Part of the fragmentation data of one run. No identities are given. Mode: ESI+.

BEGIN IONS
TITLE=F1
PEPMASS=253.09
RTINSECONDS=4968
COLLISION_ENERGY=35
114.9250 74
147.0626 52
151.0246 226
152.0902 82
153.0837 55
189.1406 37
197.1714 61
207.0833 110
211.2441 59
217.1001 277
225.1523 68
235.1882 999
238.1093 92
253.0892 152
END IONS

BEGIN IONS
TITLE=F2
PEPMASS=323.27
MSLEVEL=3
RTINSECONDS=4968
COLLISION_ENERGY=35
107.0920 82
135.0303 74
142.9769 103
149.1504 75
163.1950 89
169.2130 72
183.0328 144
209.1785 85
213.0583 105
245.2341 240
247.2675 224
287.2002 209
303.3226 81
305.2420 999
END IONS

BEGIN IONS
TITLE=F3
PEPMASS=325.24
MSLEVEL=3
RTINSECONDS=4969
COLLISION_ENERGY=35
135.0972 41
168.9935 46
170.9685 73
185.1273 122
195.0732 97
219.1819 58
225.1594 66
247.1751 401
253.1427 42
267.4687 87
271.2442 65
281.4290 58
289.2146 96
307.2694 999
END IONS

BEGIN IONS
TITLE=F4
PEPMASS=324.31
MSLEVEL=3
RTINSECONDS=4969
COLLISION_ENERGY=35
121.1616 88
156.9446 117
170.0092 76
172.2327 72
174.4769 75
188.2061 90
224.1455 103
246.3294 250
248.1571 366
254.0099 213
267.9967 69
288.2455 323
296.1720 352
306.3480 999
END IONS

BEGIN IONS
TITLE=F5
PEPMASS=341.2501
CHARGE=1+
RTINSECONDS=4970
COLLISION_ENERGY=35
146.9823 29
247.1676 48
299.0931 26
305.3416 33
323.3687 999
END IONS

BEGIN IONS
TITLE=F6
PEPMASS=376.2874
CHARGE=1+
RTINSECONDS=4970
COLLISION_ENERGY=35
153.0995 32
195.2045 54
227.0067 34
233.1665 92
263.2444 58
295.1940 54
327.2919 164
330.0204 60
338.1594 51
341.3461 999
344.8586 109
348.7845 35
358.2146 380
358.9583 679
END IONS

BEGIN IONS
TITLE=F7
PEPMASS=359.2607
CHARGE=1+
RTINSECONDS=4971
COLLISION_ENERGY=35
158.9023 26
251.1727 145
310.0620 37
323.1630 50
340.6660 107
341.2870 999
END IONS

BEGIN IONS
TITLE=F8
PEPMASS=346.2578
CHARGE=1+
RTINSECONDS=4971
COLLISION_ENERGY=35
107.0268 186
177.1179 128
187.0811 141
211.1064 214
217.2537 179
238.9263 138
247.2926 275
275.2505 490
279.3175 352
285.9211 151
293.0278 302
314.3750 137
328.2476 999
328.9456 923
END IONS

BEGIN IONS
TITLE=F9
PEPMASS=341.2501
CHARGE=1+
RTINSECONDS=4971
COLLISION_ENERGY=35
301.2312 26
307.3409 57
325.2007 999
END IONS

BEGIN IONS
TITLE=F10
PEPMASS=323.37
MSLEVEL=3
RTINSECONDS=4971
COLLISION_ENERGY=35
135.1175 112
149.0934 88
157.1296 63
168.9699 131
183.0716 166
197.0071 114
209.0420 83
245.2517 389
247.3502 465
267.3252 169
281.4271 70
287.4230 176
295.3375 109
305.3870 999
END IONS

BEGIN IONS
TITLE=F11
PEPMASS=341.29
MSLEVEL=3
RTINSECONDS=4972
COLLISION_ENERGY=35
121.0378 92
132.9292 73
135.1309 107
160.8730 68
173.2447 173
193.1193 65
196.9733 173
201.2068 168
229.1666 100
233.3770 199
239.1573 132
251.4316 390
295.2151 79
323.3104 999
END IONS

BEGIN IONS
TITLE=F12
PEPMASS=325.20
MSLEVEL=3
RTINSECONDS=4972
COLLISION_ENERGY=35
94.8784 63
142.7375 30
149.1795 95
155.1112 38
165.0113 41
168.9218 46
171.0074 47
183.0687 39
206.9590 40
247.4107 159
249.5675 58
289.2443 100
297.5256 38
307.2741 999
END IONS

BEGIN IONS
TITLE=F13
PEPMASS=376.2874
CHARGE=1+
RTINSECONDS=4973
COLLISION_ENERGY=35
177.1557 73
199.0256 70
209.1089 59
227.2418 52
249.2723 76
310.9829 138
327.2596 481
331.1960 71
340.3888 96
341.3311 999
357.4200 91
358.1547 466
359.0991 950
360.8263 133
END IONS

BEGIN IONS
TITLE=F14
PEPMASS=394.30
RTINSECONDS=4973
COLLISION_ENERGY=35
185.0628 636
187.2318 115
241.0760 274
304.2528 608
319.3759 272
323.2396 235
327.1488 167
341.0698 406
353.2168 235
358.3105 115
363.4435 287
365.6996 153
376.3283 999
377.2133 143
END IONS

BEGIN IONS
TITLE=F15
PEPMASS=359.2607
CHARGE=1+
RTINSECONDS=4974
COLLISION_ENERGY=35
233.1416 33
251.2737 262
265.2393 81
312.9493 27
315.2741 79
323.2210 35
326.2411 30
327.7822 28
341.2835 999
342.2421 30
343.1076 30
END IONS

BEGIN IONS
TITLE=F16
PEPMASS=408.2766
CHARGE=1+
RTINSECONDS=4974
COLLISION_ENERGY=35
201.1716 424
211.2308 255
216.9987 153
271.1410 308
298.9424 135
314.3819 163
323.2023 636
341.3033 999
343.2588 129
367.2769 368
373.1709 311
380.0885 230
390.2210 966
390.8813 538
END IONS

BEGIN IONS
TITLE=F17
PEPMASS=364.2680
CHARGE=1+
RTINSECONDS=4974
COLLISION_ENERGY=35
127.0007 126
137.0700 126
161.1648 88
162.8214 151
171.0286 139
274.2001 247
297.2180 111
305.2004 627
329.0007 211
332.8381 83
335.8243 106
342.9563 81
345.9945 999
347.1366 930
END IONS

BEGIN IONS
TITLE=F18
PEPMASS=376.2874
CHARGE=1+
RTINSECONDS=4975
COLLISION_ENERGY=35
130.8918 36
173.0609 39
189.0704 37
193.0709 32
199.1567 33
256.8862 102
275.0576 59
282.8012 49
327.2989 119
341.3303 999
344.6728 46
346.4198 36
358.0097 261
359.0131 857
END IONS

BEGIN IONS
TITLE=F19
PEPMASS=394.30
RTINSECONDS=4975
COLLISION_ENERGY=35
135.1281 104
151.0705 110
173.0607 138
216.9693 109
273.3288 222
296.0889 223
329.0449 180
336.3909 76
341.2841 839
348.3205 102
350.1147 298
351.3918 122
376.2022 878
377.1858 999
END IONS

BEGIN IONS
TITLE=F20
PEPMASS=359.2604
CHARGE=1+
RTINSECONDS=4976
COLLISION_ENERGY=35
123.0727 23
251.1921 155
265.2193 105
314.3860 23
315.3228 24
323.3886 28
341.1667 999
344.1974 21
END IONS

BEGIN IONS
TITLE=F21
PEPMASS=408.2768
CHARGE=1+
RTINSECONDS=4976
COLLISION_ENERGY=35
259.0956 122
265.1978 160
269.1016 70
323.2877 252
341.3321 810
355.3233 163
359.2541 70
362.7696 101
364.2062 91
373.0467 142
374.3583 94
386.0231 92
390.2334 999
391.0616 223
END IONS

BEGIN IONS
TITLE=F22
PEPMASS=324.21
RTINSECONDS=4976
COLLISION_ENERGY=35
268.1545 999
END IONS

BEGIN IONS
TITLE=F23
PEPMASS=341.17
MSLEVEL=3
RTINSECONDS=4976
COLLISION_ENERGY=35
121.0692 88
157.1548 83
159.0729 144
172.9531 92
192.3089 102
211.3651 74
215.2596 99
233.1071 323
245.3531 92
247.2866 84
251.3406 389
255.3882 96
295.3016 68
323.3051 999
END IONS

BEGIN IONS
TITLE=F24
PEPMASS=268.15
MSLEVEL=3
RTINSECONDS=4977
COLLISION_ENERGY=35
212.0500 999
252.2477 94
END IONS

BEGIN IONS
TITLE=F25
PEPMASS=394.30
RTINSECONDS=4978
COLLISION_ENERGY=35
122.8994 89
150.9950 153
227.0723 59
251.2171 73
283.2416 62
304.2764 283
307.2681 73
341.1777 999
356.3597 66
359.1264 99
363.1222 110
376.1809 686
377.4086 295
379.9114 116
END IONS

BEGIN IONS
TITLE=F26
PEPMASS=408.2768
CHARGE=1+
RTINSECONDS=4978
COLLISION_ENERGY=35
243.1102 231
267.2900 257
301.0456 158
323.3962 685
332.1196 91
340.2000 91
341.3695 999
345.0602 121
357.0640 144
357.9122 139
369.9302 101
372.7698 272
390.4395 981
391.3590 236
END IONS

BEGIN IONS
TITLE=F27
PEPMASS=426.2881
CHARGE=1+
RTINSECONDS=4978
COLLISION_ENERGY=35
196.9604 203
265.1735 51
279.8817 87
311.9042 161
332.0492 38
339.2887 84
357.3282 231
367.1653 90
367.9780 49
382.1573 151
407.2677 276
408.2258 999
409.4772 164
417.2603 328
END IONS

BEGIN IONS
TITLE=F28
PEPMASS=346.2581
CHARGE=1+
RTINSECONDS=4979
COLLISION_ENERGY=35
113.1298 363
120.9739 559
155.0092 343
171.0945 470
182.9463 409
196.8204 969
235.2881 619
249.1301 546
253.1125 835
254.8454 333
268.9409 526
275.3204 818
293.3386 700
310.2869 999
END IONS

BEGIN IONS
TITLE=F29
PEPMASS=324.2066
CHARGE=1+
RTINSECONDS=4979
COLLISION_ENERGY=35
212.1508 50
268.2010 999
END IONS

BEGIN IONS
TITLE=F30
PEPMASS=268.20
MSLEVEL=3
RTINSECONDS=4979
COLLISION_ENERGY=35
212.0344 999
252.1851 54
END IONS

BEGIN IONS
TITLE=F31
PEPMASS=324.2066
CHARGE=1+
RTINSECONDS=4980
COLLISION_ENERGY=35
212.1776 23
268.1191 999
END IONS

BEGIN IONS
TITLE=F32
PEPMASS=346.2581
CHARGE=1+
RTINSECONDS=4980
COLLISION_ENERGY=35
139.1267 178
195.1080 326
251.2683 329
254.8924 173
279.1336 221
293.1742 862
297.0668 316
299.8105 169
304.3704 168
310.3575 386
311.1664 191
315.1111 394
328.2489 611
328.9296 999
END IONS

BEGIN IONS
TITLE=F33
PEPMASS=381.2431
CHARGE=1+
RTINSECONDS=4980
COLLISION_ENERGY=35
195.0081 21
290.9660 43
321.2825 81
335.3226 61
341.0716 21
363.3167 999
364.3624 81
END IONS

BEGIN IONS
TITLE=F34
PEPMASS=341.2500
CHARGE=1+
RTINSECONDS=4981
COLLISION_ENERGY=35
174.9706 24
248.3123 34
293.3184 37
306.2614 29
323.2583 195
324.2808 999
END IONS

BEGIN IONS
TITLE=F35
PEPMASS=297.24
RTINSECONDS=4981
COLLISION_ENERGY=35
124.9873 24
197.0057 35
211.0682 20
225.1502 35
237.1256 27
239.0611 72
243.1018 57
251.2698 30
261.0823 123
279.1438 999
END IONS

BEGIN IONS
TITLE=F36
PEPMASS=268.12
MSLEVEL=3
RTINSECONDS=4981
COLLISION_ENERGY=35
212.1391 999
252.2276 80
END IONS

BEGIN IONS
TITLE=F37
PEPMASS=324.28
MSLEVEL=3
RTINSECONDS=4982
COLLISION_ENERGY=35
107.8905 271
168.9271 179
197.1610 179
204.9899 203
210.0957 343
246.2953 478
247.1951 256
248.2555 495
250.2350 443
282.1549 181
288.4315 362
296.1513 223
304.4151 242
306.2452 999
END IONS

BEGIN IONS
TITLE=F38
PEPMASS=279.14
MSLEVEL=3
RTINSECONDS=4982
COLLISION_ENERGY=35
77.6401 155
107.1459 124
123.0285 129
141.2053 137
149.0352 269
163.2881 119
169.1070 206
183.0227 187
201.1708 163
221.2440 561
236.9034 164
240.7544 293
243.3781 170
261.2548 999
END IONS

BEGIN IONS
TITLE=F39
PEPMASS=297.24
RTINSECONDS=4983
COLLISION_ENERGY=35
112.9370 27
123.0171 30
180.9180 34
188.9522 29
193.0178 36
197.1002 49
213.2136 42
223.1236 35
225.0486 31
239.2022 130
243.1218 102
248.8786 27
261.0749 114
279.1772 999
END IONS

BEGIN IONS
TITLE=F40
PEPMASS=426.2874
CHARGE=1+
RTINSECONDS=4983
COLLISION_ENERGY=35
202.0525 54
270.2681 137
298.2253 86
321.0797 45
323.2477 50
328.1051 65
342.2188 118
365.1808 164
366.2240 69
377.3530 64
381.3918 87
390.4202 159
391.7596 153
408.3188 999
END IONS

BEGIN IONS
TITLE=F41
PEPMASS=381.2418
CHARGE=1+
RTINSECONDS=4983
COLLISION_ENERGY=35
290.9256 37
327.2412 33
339.7496 50
363.2779 999
364.2192 35
END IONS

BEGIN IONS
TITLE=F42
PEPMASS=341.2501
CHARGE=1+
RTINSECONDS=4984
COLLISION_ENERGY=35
247.2291 33
248.1185 20
293.2202 49
310.9971 45
323.3863 249
324.2859 999
END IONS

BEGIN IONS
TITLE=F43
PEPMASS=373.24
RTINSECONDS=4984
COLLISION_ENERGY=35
156.8265 34
175.1032 28
222.9376 27
244.0903 24
265.3235 103
277.1746 31
279.2274 390
282.8025 50
311.2052 140
331.8689 47
337.2894 71
355.1996 999
358.3695 45
364.1911 142
END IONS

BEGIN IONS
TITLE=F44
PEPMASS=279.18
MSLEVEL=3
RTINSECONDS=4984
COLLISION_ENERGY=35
96.9590 77
168.9898 91
174.7874 64
176.9849 102
181.0793 91
183.0677 96
187.1905 98
203.2820 127
207.1114 70
221.1621 150
237.1063 156
243.3234 440
251.3378 96
261.3091 999
END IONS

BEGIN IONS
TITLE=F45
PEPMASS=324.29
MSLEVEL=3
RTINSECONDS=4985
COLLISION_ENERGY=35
135.0545 93
136.0793 117
147.8828 70
163.9690 122
182.0732 68
183.1442 75
184.0128 127
197.0457 77
246.4255 224
248.3306 161
278.1414 69
282.3891 83
288.1730 211
306.2290 999
END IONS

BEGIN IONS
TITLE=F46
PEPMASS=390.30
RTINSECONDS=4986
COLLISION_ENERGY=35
341.2325 999
355.2469 34
359.1650 33
END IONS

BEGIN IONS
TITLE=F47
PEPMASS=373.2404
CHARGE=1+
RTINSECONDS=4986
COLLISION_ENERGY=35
173.0687 61
175.0396 82
265.0984 161
279.3448 474
281.2617 208
283.3278 285
285.0351 90
317.2219 194
327.1254 94
337.9731 61
355.2845 999
356.2640 100
358.1760 57
364.4237 63
END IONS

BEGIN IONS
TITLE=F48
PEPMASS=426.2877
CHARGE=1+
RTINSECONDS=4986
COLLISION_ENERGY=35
201.9459 65
266.2350 53
270.2605 202
345.6615 62
356.7541 60
372.6947 60
377.2054 117
389.2540 58
390.1972 78
391.1877 61
395.1981 86
408.1881 999
410.1284 84
411.0724 108
END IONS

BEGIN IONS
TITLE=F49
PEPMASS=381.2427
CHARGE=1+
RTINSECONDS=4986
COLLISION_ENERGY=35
279.3113 22
335.1733 46
345.2645 55
357.9569 29
363.3045 999
END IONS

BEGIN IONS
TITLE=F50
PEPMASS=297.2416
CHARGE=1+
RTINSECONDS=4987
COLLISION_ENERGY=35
171.1061 27
197.0115 63
211.0159 23
225.2257 27
227.1295 28
237.3020 42
239.1929 56
243.0919 97
255.1553 26
261.1774 88
279.2043 999
288.1839 30
END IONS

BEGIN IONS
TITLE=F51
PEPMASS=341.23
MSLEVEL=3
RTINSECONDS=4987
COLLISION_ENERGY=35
120.9141 44
245.2106 22
247.1313 47
323.3628 999
END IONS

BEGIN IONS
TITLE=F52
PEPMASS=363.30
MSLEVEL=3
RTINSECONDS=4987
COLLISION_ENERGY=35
177.0951 384
262.9079 207
264.3237 227
277.3767 226
287.4377 806
293.2137 622
319.2753 476
327.3425 827
334.9478 999
END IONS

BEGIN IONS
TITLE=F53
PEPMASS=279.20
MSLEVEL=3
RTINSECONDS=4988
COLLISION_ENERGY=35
124.9967 152
127.0917 160
139.2903 177
145.2926 136
169.0308 306
178.9331 144
183.0134 141
203.1079 340
218.9135 460
221.1104 999
237.3035 359
243.2930 868
251.2329 152
261.3060 795
END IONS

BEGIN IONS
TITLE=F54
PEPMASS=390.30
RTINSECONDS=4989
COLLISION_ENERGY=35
341.3634 999
355.2014 26
358.9781 42
375.1838 27
END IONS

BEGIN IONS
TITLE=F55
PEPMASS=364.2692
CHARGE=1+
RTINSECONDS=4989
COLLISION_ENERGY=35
121.0351 126
150.9608 162
185.0871 235
205.1005 125
284.3378 220
287.3083 371
297.1894 295
301.1592 121
305.2020 235
318.0077 127
322.9961 245
329.1716 182
346.8282 999
355.3989 211
END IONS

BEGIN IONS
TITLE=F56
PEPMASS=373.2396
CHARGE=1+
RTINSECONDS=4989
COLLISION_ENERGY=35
173.1332 98
186.9213 112
225.1013 136
281.0659 164
285.3188 69
297.1663 106
310.3199 82
312.3168 70
314.2150 106
319.3615 69
324.0629 98
327.3271 62
337.1484 177
355.1543 999
END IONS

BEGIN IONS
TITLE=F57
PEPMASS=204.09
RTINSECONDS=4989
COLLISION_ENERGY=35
95.8885 164
110.0849 37
113.8936 624
126.0394 559
126.9717 64
137.8999 219
143.9450 999
144.9715 41
149.8858 65
156.0196 253
162.1367 72
167.9637 804
186.1052 565
186.9565 35
END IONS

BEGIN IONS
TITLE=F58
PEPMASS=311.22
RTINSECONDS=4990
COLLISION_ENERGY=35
155.1883 23
195.1764 45
230.1514 23
235.1180 20
253.0879 43
275.2380 72
293.2367 999
END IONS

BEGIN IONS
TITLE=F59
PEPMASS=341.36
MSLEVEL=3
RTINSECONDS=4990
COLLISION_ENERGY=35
123.1232 31
134.9883 41
142.8377 29
149.1449 61
160.9353 122
175.2488 25
203.1866 23
227.1983 48
247.1054 49
305.2168 36
323.3623 999
END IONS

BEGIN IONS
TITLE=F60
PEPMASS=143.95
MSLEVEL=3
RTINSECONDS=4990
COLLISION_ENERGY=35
125.9557 999
END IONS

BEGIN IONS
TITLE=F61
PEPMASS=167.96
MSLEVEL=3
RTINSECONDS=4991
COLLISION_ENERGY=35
80.9690 206
81.9155 66
84.7966 42
98.1463 61
109.8978 717
122.1865 54
125.9410 999
126.8437 132
137.9987 288
150.0763 581
END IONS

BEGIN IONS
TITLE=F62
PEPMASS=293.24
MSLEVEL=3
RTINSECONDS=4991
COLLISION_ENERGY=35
95.6575 98
119.0831 90
133.2943 128
135.0401 207
188.9720 154
197.1950 167
225.2599 117
232.9686 136
235.2300 237
237.4597 85
247.1461 152
251.2529 195
257.2971 245
275.2007 999
END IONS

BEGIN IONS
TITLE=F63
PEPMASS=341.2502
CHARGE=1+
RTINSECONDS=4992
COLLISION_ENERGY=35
135.1060 23
323.3208 999
END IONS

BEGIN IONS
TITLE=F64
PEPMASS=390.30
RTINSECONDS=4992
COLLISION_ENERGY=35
341.3501 999
355.1085 46
359.0773 84
360.2960 29
END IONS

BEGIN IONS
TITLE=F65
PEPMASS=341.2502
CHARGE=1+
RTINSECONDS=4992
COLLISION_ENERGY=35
307.3485 50
325.2186 999
END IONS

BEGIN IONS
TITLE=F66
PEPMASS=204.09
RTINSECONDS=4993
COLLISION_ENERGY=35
83.9113 24
95.9432 132
113.9590 391
125.9111 319
126.8581 21
137.9885 186
143.9748 999
145.0111 53
155.9771 164
167.9857 760
174.1403 33
186.0539 496
187.1592 25
END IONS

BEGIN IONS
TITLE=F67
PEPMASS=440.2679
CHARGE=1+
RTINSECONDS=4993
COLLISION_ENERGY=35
159.0551 82
171.0141 132
243.1358 99
265.2847 100
277.3200 118
303.2441 111
360.1627 130
367.1084 136
382.2952 81
384.3526 160
394.4509 109
404.2102 287
405.3663 106
421.9512 999
END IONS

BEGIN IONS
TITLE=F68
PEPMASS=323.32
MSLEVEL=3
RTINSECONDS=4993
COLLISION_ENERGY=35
135.1559 150
155.0390 96
169.1207 157
171.0383 156
181.2423 149
183.0708 126
189.1326 111
194.8523 106
245.2616 292
247.3177 541
249.1141 164
253.3611 110
295.1577 195
305.3108 999
END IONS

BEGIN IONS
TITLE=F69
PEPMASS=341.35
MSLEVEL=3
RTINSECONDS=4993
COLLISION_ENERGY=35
191.4060 21
245.2899 24
247.2290 32
323.3434 999
END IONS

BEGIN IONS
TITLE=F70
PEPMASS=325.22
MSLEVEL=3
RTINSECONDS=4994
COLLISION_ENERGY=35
128.8897 50
131.0530 58
135.0140 39
169.0242 59
171.0967 48
177.1651 59
185.1283 65
225.2026 79
229.1275 60
247.3000 231
279.2009 47
283.4460 52
297.3420 67
307.3079 999
END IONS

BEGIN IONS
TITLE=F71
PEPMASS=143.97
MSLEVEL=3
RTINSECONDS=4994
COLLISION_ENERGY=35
84.0137 20
125.9774 999
END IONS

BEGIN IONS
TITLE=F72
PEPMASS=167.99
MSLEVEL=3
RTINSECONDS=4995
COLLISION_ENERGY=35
99.1150 138
108.0443 46
109.2085 139
109.9603 641
122.0511 400
126.0835 999
127.1718 32
129.0829 87
138.1163 374
149.7630 592
END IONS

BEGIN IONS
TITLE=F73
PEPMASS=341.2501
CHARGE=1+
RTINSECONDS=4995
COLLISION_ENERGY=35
247.2453 44
299.2290 21
305.2878 20
323.2478 999
END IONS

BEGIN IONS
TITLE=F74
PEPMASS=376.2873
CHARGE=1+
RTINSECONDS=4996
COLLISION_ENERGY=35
159.0663 50
179.1593 70
197.2138 75
213.1214 51
266.2733 68
275.9166 64
284.1034 42
289.9850 41
315.2907 41
327.1983 121
341.3494 999
345.3495 71
359.0179 602
367.2636 43
END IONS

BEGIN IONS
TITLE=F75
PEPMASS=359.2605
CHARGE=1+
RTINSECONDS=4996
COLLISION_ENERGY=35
232.8219 52
243.1376 25
265.3339 178
283.2693 22
310.3000 38
323.2532 67
341.3380 999
END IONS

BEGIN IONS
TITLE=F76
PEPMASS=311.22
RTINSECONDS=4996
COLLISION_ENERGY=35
154.8530 23
166.9618 26
174.8389 25
183.0226 40
197.2086 30
251.2896 66
252.9874 65
275.1566 80
293.2114 999
END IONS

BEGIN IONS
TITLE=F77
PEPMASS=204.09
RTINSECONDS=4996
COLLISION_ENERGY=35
95.8931 114
96.8766 30
113.9839 501
126.0051 440
127.0403 62
137.9309 192
143.9076 999
144.9786 42
149.9396 73
155.9891 181
162.1234 50
167.9651 999
174.0531 38
185.9974 509
END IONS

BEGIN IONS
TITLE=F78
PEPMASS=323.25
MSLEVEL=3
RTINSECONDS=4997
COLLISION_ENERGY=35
149.1433 109
169.0386 128
171.1398 133
183.1385 226
197.0851 92
239.2646 104
245.2586 220
247.2800 509
253.1100 95
267.2271 81
281.3553 97
287.3590 91
295.1910 100
305.3610 999
END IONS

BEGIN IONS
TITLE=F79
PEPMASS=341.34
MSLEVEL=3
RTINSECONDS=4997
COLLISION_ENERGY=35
121.3183 109
147.0965 83
156.9452 94
163.1627 148
173.1152 291
191.1513 166
201.1409 84
233.3372 248
235.5897 80
245.4779 76
247.2403 246
251.5344 95
299.1223 74
323.2391 999
END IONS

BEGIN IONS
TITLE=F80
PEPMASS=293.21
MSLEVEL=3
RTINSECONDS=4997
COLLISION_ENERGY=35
101.0260 89
175.2018 98
196.1053 64
201.4702 59
209.4133 227
216.8038 136
223.2865 73
233.1167 296
235.1913 511
237.0696 123
249.5616 63
251.2744 159
256.9399 88
275.1992 999
END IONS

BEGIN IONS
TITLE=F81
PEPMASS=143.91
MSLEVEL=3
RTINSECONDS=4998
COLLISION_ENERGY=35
99.8324 37
114.0113 23
126.0266 999
END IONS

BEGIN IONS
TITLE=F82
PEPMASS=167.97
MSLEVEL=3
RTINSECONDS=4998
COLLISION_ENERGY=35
109.9799 723
122.0996 48
124.0453 87
125.9436 999
127.0735 252
138.0221 246
150.0326 479
END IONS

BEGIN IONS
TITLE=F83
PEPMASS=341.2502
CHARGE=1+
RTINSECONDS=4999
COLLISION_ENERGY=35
161.0286 30
247.2733 27
305.3586 20
323.3643 999
END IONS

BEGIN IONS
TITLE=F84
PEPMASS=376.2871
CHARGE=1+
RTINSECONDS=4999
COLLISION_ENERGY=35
261.2566 37
284.8591 24
287.2097 44
295.2888 33
309.2892 37
316.1432 21
327.3039 134
341.3966 999
345.2986 29
353.6856 37
358.3362 324
359.2792 271
360.3471 21
366.9110 29
END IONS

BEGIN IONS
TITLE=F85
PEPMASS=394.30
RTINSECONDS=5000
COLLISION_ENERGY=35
139.1507 148
180.1746 193
219.9660 258
223.0683 225
226.9784 208
227.9310 233
230.7973 183
270.9337 208
333.1967 143
336.2432 375
341.2628 999
350.1125 190
358.9228 163
377.3132 289
END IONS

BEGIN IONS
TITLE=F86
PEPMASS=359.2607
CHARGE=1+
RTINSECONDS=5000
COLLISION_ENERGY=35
247.2592 34
266.1285 24
269.2512 20
273.2519 35
314.6968 32
315.3586 45
323.2710 83
341.2557 999
END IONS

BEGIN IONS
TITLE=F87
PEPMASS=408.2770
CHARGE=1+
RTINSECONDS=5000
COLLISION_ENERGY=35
136.9824 145
187.1442 116
195.8325 193
233.1258 113
257.2869 195
318.8723 120
323.3156 469
341.3934 999
349.2001 396
358.0169 157
359.2307 404
373.0554 371
377.0877 110
391.3800 471
END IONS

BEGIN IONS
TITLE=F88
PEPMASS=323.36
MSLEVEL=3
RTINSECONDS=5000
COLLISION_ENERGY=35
120.9632 136
134.9424 91
149.2017 137
156.9228 66
169.1534 166
183.2081 209
197.1508 135
245.3334 227
247.1367 483
263.1616 70
267.2192 115
281.2723 99
287.3661 206
305.2599 999
END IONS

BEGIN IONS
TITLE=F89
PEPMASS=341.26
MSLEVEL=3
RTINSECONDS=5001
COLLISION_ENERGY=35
106.7063 227
132.9599 414
135.0062 212
146.8552 515
162.8664 299
217.1978 763
233.1430 999
243.3077 753
247.3452 212
251.2412 963
255.0863 537
264.9722 333
299.4335 228
322.9823 894
END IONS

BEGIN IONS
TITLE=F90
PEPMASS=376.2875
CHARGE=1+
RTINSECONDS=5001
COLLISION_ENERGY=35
194.9474 21
223.1976 35
238.1980 36
244.7871 21
304.2155 40
305.1841 43
311.1622 50
327.1589 106
330.1860 20
340.7866 124
341.4124 999
344.8187 28
358.1787 281
359.0491 595
END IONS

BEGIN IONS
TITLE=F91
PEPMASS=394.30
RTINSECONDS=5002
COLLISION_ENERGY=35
156.8587 340
186.9189 194
213.1080 138
255.3187 123
284.1592 182
287.3209 379
295.0635 139
310.3625 207
322.6930 375
348.3697 295
359.0462 293
363.1604 379
376.0534 451
377.3452 999
END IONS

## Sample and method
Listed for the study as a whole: food metagenome, blank sample
Instrument: LTQ-FT (Thermo Fisher Scientific)
Sample: food: Lactic acid bacteria beverages; organism: food metagenome
Title: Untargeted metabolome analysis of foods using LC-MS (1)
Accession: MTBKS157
